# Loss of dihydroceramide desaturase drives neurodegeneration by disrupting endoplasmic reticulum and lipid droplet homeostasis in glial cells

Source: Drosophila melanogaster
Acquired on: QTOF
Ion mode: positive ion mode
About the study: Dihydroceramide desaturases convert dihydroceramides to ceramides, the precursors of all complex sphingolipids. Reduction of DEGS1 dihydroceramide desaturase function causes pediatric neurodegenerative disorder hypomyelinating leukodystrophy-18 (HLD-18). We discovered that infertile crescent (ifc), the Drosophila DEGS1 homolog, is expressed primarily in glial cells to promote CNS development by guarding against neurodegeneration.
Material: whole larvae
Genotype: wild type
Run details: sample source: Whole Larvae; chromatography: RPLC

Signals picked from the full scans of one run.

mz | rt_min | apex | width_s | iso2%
722.432 | 12.38 | 1.8e5 | 6 | 10
708.416 | 12.38 | 6.7e4 | 6 | 9
638.337 | 12.38 | 3.9e4 | 6 | 9
643.293 | 12.38 | 3.0e4 | 6 | 7
621.311 | 12.38 | 2.7e4 | 6 | 7
751.574 | 12.55 | 4.8e4 | 12 | -
650.476 | 12.63 | 8.3e4 | 6 | 9
780.595 | 12.79 | 3.4e4 | 11 | -
675.676 | 12.86 | 1.4e4 | 5 | 18
338.343 | 12.87 | 2.3e5 | 7 | 3
698.473 | 12.91 | 1.3e4 | 7 | 11
676.492 | 12.92 | 1.8e5 | 7 | 8
809.615 | 13.04 | 2.4e4 | 11 | -
702.213 | 13.09 | 1.7e4 | 5 | 52
838.637 | 13.24 | 1.7e4 | 11 | -
521.456 | 13.26 | 1.4e4 | 7 | 8
702.508 | 13.33 | 2.0e5 | 7 | 9
724.489 | 13.33 | 2.1e4 | 6 | 12
676.493 | 13.34 | 3.2e5 | 6 | 8
698.473 | 13.34 | 3.6e4 | 6 | 9
547.472 | 13.50 | 3.4e4 | 8 | 9
829.483 | 13.50 | 1.8e4 | 7 | 14
824.528 | 13.51 | 2.1e4 | 8 | 13
807.502 | 13.51 | 1.6e4 | 11 | 16
634.444 | 13.57 | 1.5e4 | 15 | 9
702.509 | 13.57 | 5.3e5 | 7 | 9
724.489 | 13.57 | 6.8e4 | 6 | 10
740.463 | 13.57 | 1.2e4 | 6 | 19
690.507 | 13.73 | 4.3e4 | 10 | 11
634.444 | 13.81 | 3.0e4 | 7 | 9
850.544 | 13.85 | 3.9e4 | 6 | 13
573.488 | 13.86 | 4.1e4 | 6 | 10
855.499 | 13.86 | 2.6e4 | 6 | 14
833.518 | 13.86 | 2.5e4 | 6 | 15
503.371 | 13.86 | 1.2e4 | 7 | -
728.524 | 13.92 | 2.7e5 | 13 | 10
750.504 | 13.93 | 3.3e4 | 12 | 11
736.512 | 13.95 | 1.4e4 | 6 | -
547.472 | 13.95 | 1.3e4 | 7 | 10
758.497 | 14.01 | 1.2e4 | 6 | 13
660.460 | 14.02 | 1.2e4 | 7 | 11
776.520 | 14.06 | 4.4e4 | 6 | 11
754.540 | 14.06 | 3.3e5 | 7 | 11
716.523 | 14.07 | 4.9e4 | 9 | 11
503.371 | 14.08 | 1.8e4 | 7 | 9
102.177 | 14.18 | 2.4e5 | 567 | -
762.528 | 14.27 | 2.1e4 | 6 | -
573.488 | 14.27 | 1.4e4 | 6 | -
678.507 | 14.28 | 1.1e5 | 7 | 9
686.475 | 14.28 | 1.8e4 | 11 | 11
700.489 | 14.28 | 1.3e4 | 7 | -
130.109 | 14.31 | 4.2e4 | 317 | -
876.559 | 14.31 | 1.8e4 | 7 | 18
599.503 | 14.31 | 1.4e4 | 6 | 12
881.515 | 14.31 | 1.1e4 | 7 | 16
529.386 | 14.35 | 1.1e4 | 7 | -
780.555 | 14.39 | 1.5e5 | 7 | 11
802.536 | 14.42 | 2.3e4 | 6 | 12
742.534 | 14.45 | 2.2e4 | 16 | 12
744.482 | 14.46 | 1.3e4 | 10 | -
726.506 | 14.47 | 5.1e5 | 10 | -
784.508 | 14.49 | 1.3e4 | 6 | 18
712.492 | 14.50 | 7.3e4 | 6 | 11
1078.263 | 14.50 | 2.2e4 | 6 | -
704.525 | 14.50 | 7.9e6 | 7 | 10
1408.039 | 14.50 | 8.0e4 | 5 | 34
1430.020 | 14.50 | 3.3e4 | 6 | 39
715.513 | 14.50 | 1.9e4 | 7 | -
727.509 | 14.53 | 2.1e5 | 10 | -
727.007 | 14.54 | 2.9e4 | 9 | -
742.479 | 14.55 | 7.5e4 | 10 | -
794.492 | 14.55 | 3.1e4 | 10 | -
762.575 | 14.57 | 1.9e4 | 11 | 16
776.232 | 14.59 | 1.4e4 | 5 | 64
820.507 | 14.66 | 2.6e4 | 16 | -
633.497 | 14.67 | 2.0e4 | 5 | 10
1117.788 | 14.70 | 3.1e4 | 13 | -
1482.051 | 14.71 | 3.7e4 | 12 | 46
741.529 | 14.72 | 2.0e4 | 13 | -
730.542 | 14.73 | 1.1e7 | 13 | 14
1460.071 | 14.73 | 1.9e5 | 6 | 39
1482.552 | 14.74 | 1.7e4 | 10 | -
549.488 | 14.74 | 4.0e4 | 6 | 9
809.517 | 14.74 | 1.6e4 | 6 | 14
826.544 | 14.74 | 1.2e4 | 6 | 16
1117.286 | 14.75 | 2.2e4 | 13 | -
692.522 | 14.77 | 2.8e4 | 11 | 11
738.507 | 14.82 | 3.3e4 | 6 | -
768.495 | 14.83 | 7.1e4 | 17 | 17
500.431 | 14.83 | 3.2e4 | 6 | 6
753.023 | 14.83 | 2.8e4 | 15 | -
752.522 | 14.84 | 5.6e5 | 16 | 10
788.591 | 14.86 | 1.6e4 | 18 | 15
505.386 | 14.87 | 1.2e4 | 8 | -
704.524 | 14.92 | 3.9e5 | 7 | 10
726.505 | 14.93 | 4.8e4 | 6 | 13
857.515 | 14.94 | 1.4e4 | 13 | 17
662.477 | 14.94 | 3.2e5 | 7 | 8
102.177 | 14.94 | 1.9e5 | 11 | -
684.458 | 14.94 | 4.5e4 | 6 | 10
740.520 | 14.95 | 1.6e4 | 7 | -
718.539 | 14.97 | 1.3e5 | 8 | 10
794.510 | 14.99 | 5.5e4 | 11 | 18
846.523 | 14.99 | 1.6e4 | 9 | 16
778.538 | 15.00 | 4.3e5 | 12 | 11
779.038 | 15.00 | 2.0e4 | 9 | -
1156.310 | 15.02 | 1.4e4 | 7 | -
758.697 | 15.04 | 1.1e5 | 7 | -
1534.081 | 15.04 | 1.9e4 | 6 | 48
756.557 | 15.04 | 1.0e7 | 9 | 14
1512.102 | 15.04 | 1.3e5 | 5 | 42
852.560 | 15.04 | 3.8e4 | 7 | 13
500.431 | 15.04 | 3.6e4 | 7 | 6
835.533 | 15.04 | 3.4e4 | 7 | 15
257.211 | 15.04 | 1.6e4 | 7 | -
575.504 | 15.05 | 5.8e4 | 7 | 9
1157.313 | 15.05 | 1.6e4 | 7 | -
814.607 | 15.08 | 1.5e4 | 18 | -
760.514 | 15.09 | 8.9e4 | 6 | 11
1444.036 | 15.13 | 1.2e4 | 6 | 45
738.528 | 15.13 | 2.9e4 | 6 | -
549.488 | 15.14 | 4.1e4 | 6 | 7
547.472 | 15.15 | 1.9e4 | 6 | -
789.611 | 15.15 | 1.1e4 | 8 | 16
688.492 | 15.16 | 9.2e5 | 6 | 9
710.473 | 15.16 | 9.3e4 | 8 | 9
1375.974 | 15.16 | 1.6e4 | 5 | 38
491.410 | 15.17 | 2.7e4 | 6 | -
526.447 | 15.18 | 2.4e5 | 6 | 6
283.227 | 15.18 | 4.9e4 | 6 | -
531.403 | 15.18 | 1.7e5 | 6 | 6
547.376 | 15.19 | 3.8e4 | 7 | 14
718.540 | 15.22 | 4.2e5 | 6 | 10
878.576 | 15.22 | 6.4e4 | 6 | 14
601.519 | 15.23 | 6.3e4 | 6 | 10
740.521 | 15.23 | 4.1e4 | 6 | 11
861.549 | 15.23 | 3.8e4 | 6 | 15
883.531 | 15.23 | 2.7e4 | 6 | 14
820.525 | 15.33 | 4.4e4 | 6 | 19
840.622 | 15.33 | 1.4e4 | 7 | 19
804.553 | 15.34 | 4.4e5 | 7 | 11
872.538 | 15.34 | 1.4e4 | 6 | 16
782.571 | 15.35 | 4.1e6 | 7 | 12
491.410 | 15.38 | 6.0e4 | 6 | 7
509.420 | 15.38 | 1.8e4 | 6 | 9
808.510 | 15.38 | 1.4e4 | 6 | 14
786.529 | 15.38 | 9.4e4 | 6 | 11
547.376 | 15.38 | 6.7e4 | 7 | 12
526.448 | 15.39 | 5.1e5 | 6 | 6
531.403 | 15.39 | 3.7e5 | 7 | 7
283.227 | 15.39 | 1.5e5 | 6 | 2
1039.814 | 15.39 | 2.0e4 | 5 | 25
610.542 | 15.39 | 1.2e4 | 7 | 10
744.555 | 15.43 | 3.5e5 | 12 | 11
764.544 | 15.43 | 3.4e4 | 7 | -
747.517 | 15.43 | 1.2e4 | 7 | -
575.503 | 15.44 | 2.8e4 | 7 | 10
573.488 | 15.46 | 1.9e4 | 6 | -
714.508 | 15.47 | 1.3e6 | 6 | 10
1428.006 | 15.47 | 2.1e4 | 5 | 37
815.627 | 15.47 | 1.3e4 | 6 | 18
736.490 | 15.47 | 1.4e5 | 6 | 9
752.462 | 15.47 | 1.4e4 | 5 | 18
379.336 | 15.48 | 4.0e4 | 5 | 5
758.471 | 15.50 | 1.5e4 | 8 | 12
766.537 | 15.51 | 3.9e4 | 11 | 12
491.410 | 15.55 | 9.0e4 | 6 | 7
519.402 | 15.57 | 3.8e4 | 7 | -
514.447 | 15.57 | 2.9e4 | 7 | -
516.426 | 15.57 | 1.5e4 | 29 | 8
392.331 | 15.57 | 1.2e4 | 6 | -
659.512 | 15.57 | 2.4e4 | 6 | 10
509.420 | 15.58 | 2.3e4 | 7 | 9
601.519 | 15.58 | 1.4e4 | 7 | 11
526.448 | 15.59 | 4.8e5 | 6 | 7
283.227 | 15.59 | 1.9e5 | 6 | 2
790.559 | 15.59 | 2.3e4 | 6 | -
531.403 | 15.60 | 6.6e5 | 8 | 6
547.376 | 15.60 | 9.7e4 | 9 | 12
1039.815 | 15.60 | 7.0e4 | 7 | 24
610.541 | 15.60 | 1.7e4 | 8 | 12
130.109 | 15.62 | 5.5e4 | 20 | -
85.101 | 15.62 | 1.2e4 | 44 | -
676.491 | 15.65 | 1.1e4 | 6 | -
102.177 | 15.68 | 2.4e5 | 45 | -
706.538 | 15.70 | 5.8e4 | 7 | 10
770.570 | 15.72 | 1.0e5 | 6 | 11
792.551 | 15.72 | 1.8e4 | 5 | 14
740.524 | 15.75 | 2.3e5 | 7 | 10
762.504 | 15.75 | 4.3e4 | 7 | 12
784.486 | 15.75 | 1.2e4 | 6 | -
530.454 | 15.76 | 2.0e4 | 6 | -
490.462 | 15.77 | 1.5e4 | 6 | -
271.227 | 15.77 | 1.3e4 | 5 | -
519.403 | 15.77 | 1.3e5 | 5 | 6
514.447 | 15.77 | 3.6e4 | 6 | 9
535.376 | 15.77 | 3.0e4 | 6 | 13
702.507 | 15.83 | 1.4e4 | 13 | -
755.038 | 15.85 | 3.1e4 | 10 | -
734.694 | 15.89 | 9.9e4 | 5 | -
732.557 | 15.90 | 1.0e7 | 8 | 13
1464.102 | 15.90 | 1.4e5 | 5 | 39
1486.082 | 15.90 | 4.0e4 | 7 | 43
743.545 | 15.91 | 2.7e4 | 8 | -
1486.584 | 15.91 | 1.8e4 | 6 | -
1120.310 | 15.92 | 2.7e4 | 8 | -
754.537 | 15.96 | 5.5e5 | 11 | 12
770.510 | 15.96 | 6.7e4 | 11 | 17
822.523 | 15.96 | 2.8e4 | 11 | -
790.607 | 15.96 | 1.5e4 | 12 | -
102.177 | 15.98 | 1.7e5 | 3 | -
507.402 | 15.98 | 3.6e4 | 3 | 7
502.447 | 15.98 | 3.2e4 | 5 | 7
467.410 | 15.98 | 1.2e4 | 5 | 8
767.545 | 15.99 | 1.7e4 | 3 | -
1490.114 | 16.01 | 1.3e4 | 6 | 41
577.519 | 16.01 | 1.2e4 | 6 | 12
758.573 | 16.06 | 9.8e6 | 14 | 14
769.561 | 16.06 | 1.9e4 | 15 | -
1516.133 | 16.06 | 1.0e5 | 11 | 43
1538.615 | 16.06 | 1.6e4 | 12 | -
1538.114 | 16.07 | 3.1e4 | 12 | 53
1159.334 | 16.08 | 2.3e4 | 13 | -
720.554 | 16.10 | 3.1e4 | 11 | -
770.566 | 16.10 | 1.2e4 | 14 | -
848.539 | 16.12 | 2.3e4 | 16 | 16
781.054 | 16.13 | 3.1e4 | 14 | -
770.062 | 16.15 | 1.9e4 | 13 | -
661.528 | 16.18 | 4.7e4 | 6 | 10
762.529 | 16.19 | 1.6e4 | 7 | -
816.622 | 16.20 | 1.4e4 | 17 | 18
796.526 | 16.21 | 6.0e4 | 17 | 17
780.553 | 16.22 | 5.1e5 | 17 | 11
102.177 | 16.24 | 1.6e5 | 4 | -
549.392 | 16.25 | 1.7e4 | 4 | 12
533.418 | 16.26 | 8.8e4 | 4 | 6
493.425 | 16.26 | 2.6e4 | 5 | 8
528.463 | 16.27 | 1.4e5 | 5 | 7
285.243 | 16.27 | 1.8e4 | 6 | -
651.567 | 16.27 | 1.5e4 | 20 | -
746.571 | 16.28 | 2.0e5 | 10 | 10
712.489 | 16.28 | 6.3e4 | 7 | 10
283.227 | 16.28 | 1.5e4 | 6 | -
690.508 | 16.30 | 8.5e5 | 6 | 9
549.488 | 16.30 | 1.7e4 | 6 | 9
1474.084 | 16.31 | 1.9e4 | 5 | 40
784.587 | 16.32 | 7.9e6 | 7 | 13
1568.162 | 16.32 | 3.5e4 | 5 | 49
788.547 | 16.33 | 1.8e5 | 6 | 11
766.559 | 16.35 | 1.7e4 | 6 | -
842.638 | 16.35 | 1.6e4 | 9 | -
577.519 | 16.35 | 2.2e4 | 6 | -
810.526 | 16.36 | 1.5e4 | 7 | 14
807.070 | 16.36 | 1.4e4 | 4 | -
806.569 | 16.38 | 3.5e5 | 10 | 12
822.541 | 16.38 | 4.1e4 | 10 | 20
638.608 | 16.39 | 1.7e4 | 11 | -
532.470 | 16.41 | 2.4e4 | 4 | -
492.478 | 16.42 | 1.5e4 | 5 | -
510.488 | 16.43 | 3.3e4 | 5 | 8
716.523 | 16.45 | 1.5e6 | 7 | 10
738.505 | 16.45 | 1.3e5 | 13 | 10
493.425 | 16.45 | 7.5e4 | 6 | 6
554.478 | 16.45 | 3.6e4 | 6 | 9
817.642 | 16.45 | 1.5e4 | 13 | 16
722.554 | 16.45 | 1.1e4 | 7 | -
1432.037 | 16.46 | 2.7e4 | 5 | 41
575.503 | 16.46 | 2.1e4 | 7 | -
528.463 | 16.48 | 3.6e5 | 6 | 6
285.243 | 16.48 | 1.2e5 | 6 | -
283.227 | 16.48 | 2.3e4 | 6 | -
511.436 | 16.48 | 2.2e4 | 6 | 7
533.419 | 16.49 | 4.0e5 | 8 | 6
549.392 | 16.49 | 5.8e4 | 8 | 14
1043.846 | 16.50 | 4.5e4 | 7 | 24
612.556 | 16.50 | 1.2e4 | 8 | 13
746.570 | 16.50 | 2.6e5 | 7 | 10
568.457 | 16.51 | 1.6e4 | 5 | 13
768.551 | 16.54 | 2.4e4 | 7 | 13
760.486 | 16.59 | 1.8e4 | 14 | 13
559.434 | 16.65 | 4.9e4 | 5 | 8
521.418 | 16.65 | 4.4e4 | 5 | 7
575.407 | 16.65 | 1.6e4 | 6 | 16
794.567 | 16.66 | 2.5e4 | 10 | 13
772.586 | 16.68 | 1.4e5 | 14 | 12
544.458 | 16.69 | 1.2e4 | 14 | 10
843.658 | 16.70 | 1.3e4 | 6 | 18
742.540 | 16.71 | 6.9e5 | 6 | 11
764.521 | 16.71 | 1.3e5 | 6 | 10
780.494 | 16.71 | 1.6e4 | 6 | 18
786.502 | 16.73 | 1.9e4 | 9 | -
704.522 | 16.89 | 1.1e4 | 6 | 14
130.109 | 16.90 | 5.1e4 | 37 | -
585.449 | 16.90 | 1.6e4 | 7 | 11
549.413 | 16.93 | 1.9e4 | 6 | 7
544.457 | 16.94 | 1.9e4 | 6 | 9
565.387 | 16.94 | 1.3e4 | 6 | 13
611.464 | 17.00 | 1.1e4 | 5 | 10
550.629 | 17.04 | 9.7e4 | 10 | 8
730.538 | 17.04 | 1.3e4 | 7 | -
818.638 | 17.05 | 1.7e4 | 9 | -
798.541 | 17.08 | 6.1e4 | 8 | 18
1162.357 | 17.08 | 1.4e4 | 5 | -
760.586 | 17.09 | 3.9e6 | 6 | 11
782.569 | 17.09 | 4.1e5 | 8 | 12
850.555 | 17.09 | 3.8e4 | 8 | 13
783.070 | 17.09 | 3.5e4 | 6 | -
867.544 | 17.09 | 1.4e4 | 11 | -
771.577 | 17.09 | 1.3e4 | 5 | -
518.493 | 17.15 | 2.2e4 | 6 | 7
558.486 | 17.16 | 1.5e4 | 5 | 9
824.557 | 17.22 | 4.7e4 | 6 | 21
876.570 | 17.22 | 3.1e4 | 7 | 15
809.085 | 17.22 | 2.2e4 | 5 | -
893.559 | 17.22 | 1.3e4 | 7 | 17
786.602 | 17.23 | 2.5e6 | 6 | 12
808.584 | 17.23 | 3.6e5 | 7 | 12
844.653 | 17.24 | 1.7e4 | 7 | -
530.478 | 17.28 | 2.4e4 | 5 | 10
535.434 | 17.28 | 8.2e4 | 5 | 6
551.407 | 17.29 | 2.4e4 | 5 | 15
570.473 | 17.33 | 1.2e4 | 7 | 12
666.639 | 17.39 | 2.7e4 | 7 | 11
577.423 | 17.41 | 3.6e4 | 6 | 15
561.450 | 17.42 | 1.2e5 | 5 | 8
556.494 | 17.43 | 6.4e4 | 5 | 8
774.601 | 17.44 | 5.4e4 | 7 | 15
718.539 | 17.45 | 7.5e5 | 6 | 9
762.502 | 17.45 | 1.9e4 | 8 | -
740.521 | 17.46 | 1.3e5 | 6 | 10
819.658 | 17.46 | 1.8e4 | 6 | 16
689.559 | 17.47 | 2.3e4 | 6 | 12
756.493 | 17.47 | 1.4e4 | 6 | -
587.465 | 17.57 | 1.0e5 | 10 | 8
603.439 | 17.57 | 3.3e4 | 10 | 15
582.510 | 17.57 | 9.0e4 | 6 | 8
845.674 | 17.57 | 1.3e4 | 6 | 18
744.555 | 17.58 | 6.2e5 | 6 | 11
766.537 | 17.58 | 1.2e5 | 6 | 10
782.510 | 17.58 | 1.3e4 | 5 | 19
788.517 | 17.59 | 2.0e4 | 8 | 13
520.509 | 17.70 | 1.5e4 | 6 | 8
560.502 | 17.72 | 6.9e4 | 6 | -
538.519 | 17.72 | 4.2e4 | 6 | 8
639.640 | 17.72 | 1.5e4 | 6 | 12
576.475 | 17.72 | 1.1e4 | 6 | 16
608.525 | 17.80 | 2.6e4 | 6 | 9
629.454 | 17.80 | 2.4e4 | 6 | 18
613.480 | 17.81 | 4.8e4 | 6 | 11
638.655 | 18.09 | 1.3e4 | 10 | 11
577.444 | 18.10 | 1.4e4 | 6 | 10
572.488 | 18.11 | 1.6e4 | 6 | -
788.616 | 18.17 | 2.3e4 | 7 | 14
598.504 | 18.22 | 1.3e4 | 6 | 12
586.517 | 18.35 | 1.2e4 | 6 | 11
701.410 | 18.49 | 3.4e4 | 9 | -
746.569 | 18.50 | 2.0e4 | 6 | 13
685.436 | 18.50 | 8.4e4 | 8 | 11
680.480 | 18.50 | 6.2e4 | 7 | 11
721.507 | 18.50 | 3.5e4 | 9 | 21
764.575 | 18.51 | 9.7e5 | 7 | 14
750.560 | 18.51 | 4.0e5 | 8 | 13
663.455 | 18.51 | 2.2e5 | 7 | 10
707.491 | 18.51 | 3.4e4 | 8 | 13
702.413 | 18.51 | 1.4e4 | 9 | 12
736.543 | 18.52 | 4.5e4 | 7 | 14
589.481 | 18.53 | 5.3e4 | 6 | 8
584.525 | 18.53 | 2.7e4 | 6 | 9
605.454 | 18.54 | 1.7e4 | 7 | 15
610.540 | 18.64 | 1.8e4 | 10 | 11
615.496 | 18.65 | 3.7e4 | 10 | 10
631.470 | 18.65 | 1.7e4 | 10 | -
566.551 | 18.84 | 1.2e4 | 6 | 13
641.511 | 18.84 | 1.1e4 | 5 | 9
588.533 | 18.86 | 2.3e4 | 6 | -
666.687 | 19.17 | 1.8e4 | 8 | 12
565.566 | 19.18 | 1.5e4 | 8 | 8
631.491 | 19.24 | 1.1e4 | 6 | 12
626.535 | 19.25 | 1.6e4 | 6 | 13
617.512 | 19.49 | 3.0e4 | 6 | 10
612.556 | 19.49 | 1.3e4 | 5 | -
633.485 | 19.50 | 1.3e4 | 6 | 20
647.459 | 20.95 | 2.8e4 | 6 | 11
684.614 | 21.24 | 1.5e4 | 5 | 13
689.569 | 21.24 | 1.2e4 | 5 | 13
715.584 | 21.44 | 1.7e4 | 6 | 13
710.629 | 21.45 | 1.9e4 | 7 | 14
736.645 | 21.52 | 1.6e4 | 12 | 15
741.600 | 21.52 | 1.3e4 | 12 | 16
712.645 | 21.86 | 3.6e4 | 5 | 12
717.600 | 21.86 | 2.6e4 | 5 | 12
796.738 | 21.86 | 1.2e4 | 5 | 16
822.754 | 21.89 | 1.6e4 | 7 | 18
738.661 | 21.90 | 5.7e4 | 6 | 13
759.590 | 21.90 | 1.6e4 | 6 | 19
743.616 | 21.91 | 3.9e4 | 6 | 14
764.676 | 21.94 | 3.6e4 | 12 | 15
769.631 | 21.95 | 2.3e4 | 13 | 16
102.177 | 22.05 | 3.3e5 | 335 | -
745.632 | 22.39 | 3.0e4 | 5 | 14
